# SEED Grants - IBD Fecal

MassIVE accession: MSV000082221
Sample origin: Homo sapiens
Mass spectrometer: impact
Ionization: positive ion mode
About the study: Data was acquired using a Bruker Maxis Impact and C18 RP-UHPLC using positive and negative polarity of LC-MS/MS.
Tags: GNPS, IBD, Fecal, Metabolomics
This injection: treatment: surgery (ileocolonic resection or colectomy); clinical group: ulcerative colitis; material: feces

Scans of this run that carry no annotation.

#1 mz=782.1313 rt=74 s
144.0800 | 100
145.0824 | 14
161.1074 | 18
622.0287 | 25

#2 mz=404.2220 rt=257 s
199.1356 | 13
220.1184 | 4
262.1600 | 5
276.1703 | 11
277.1812 | 5
290.1905 | 100
291.1928 | 23
292.1970 | 5
404.2215 | 15

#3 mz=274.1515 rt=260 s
186.1270 | 23
200.1424 | 5
201.1514 | 7
234.1272 | 100
248.1430 | 7
249.1503 | 38

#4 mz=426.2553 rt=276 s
133.1004 | 16
159.1174 | 39
163.1203 | 14
197.1344 | 15
227.1454 | 26
229.1581 | 16
259.1668 | 28
335.2369 | 39
336.2419 | 21
353.2483 | 89
354.2536 | 40
355.2628 | 38
371.2541 | 100
372.2641 | 41
389.2676 | 31

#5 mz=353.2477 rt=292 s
143.0851 | 88
145.0998 | 93
157.1005 | 75
169.1004 | 52
171.1154 | 41
183.1166 | 57
185.1315 | 60
199.1469 | 41
209.1317 | 74
225.1631 | 68
227.1425 | 54
235.1474 | 100
245.1525 | 78
253.1571 | 64
271.1682 | 71
297.1844 | 78
335.2372 | 42
353.2484 | 58

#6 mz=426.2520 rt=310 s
145.1003 | 5
147.1156 | 4
159.1136 | 5
199.1476 | 4
213.1625 | 8
227.1792 | 4
245.1529 | 6
247.1689 | 4
355.2625 | 100
356.2665 | 23
371.2581 | 9
373.2713 | 9
393.2087 | 4
411.2203 | 12

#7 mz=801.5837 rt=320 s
337.2535 | 6
355.2632 | 100
356.2669 | 30
357.2745 | 12
373.2740 | 35
374.2770 | 10

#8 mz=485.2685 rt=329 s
162.1107 | 100
163.1155 | 13
324.1609 | 7
413.3000 | 5
426.1871 | 19
427.2000 | 9
427.3153 | 8
463.1978 | 5
463.2287 | 8
465.2608 | 9
471.3091 | 10

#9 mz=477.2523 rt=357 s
395.2222 | 8
413.2341 | 29
414.2379 | 7
431.2464 | 57
432.2498 | 22
449.2570 | 100
450.2620 | 33
467.2678 | 13
468.2682 | 5

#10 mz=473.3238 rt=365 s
449.2588 | 18
471.3115 | 9
473.3244 | 100

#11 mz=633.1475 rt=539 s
357.0658 | 5
633.1502 | 100

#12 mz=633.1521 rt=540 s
184.8860 | 6
287.0068 | 5
355.0708 | 5
357.0666 | 10
633.1474 | 100

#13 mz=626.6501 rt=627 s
190.9028 | 10
476.9977 | 4
477.9881 | 6
540.0062 | 9
541.0117 | 21
542.0109 | 6
559.0076 | 5
623.0324 | 100
624.0359 | 58
625.0300 | 8

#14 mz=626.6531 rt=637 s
190.9035 | 5
394.9722 | 4
477.9945 | 5
478.9966 | 9
541.0082 | 19
542.0128 | 7
559.0195 | 8
622.0361 | 6
623.0312 | 100
624.0351 | 85
625.0380 | 12

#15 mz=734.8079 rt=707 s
90.9767 | 14
158.9629 | 44
226.9501 | 100
227.9562 | 5
292.9581 | 5
294.9377 | 15
362.9264 | 15
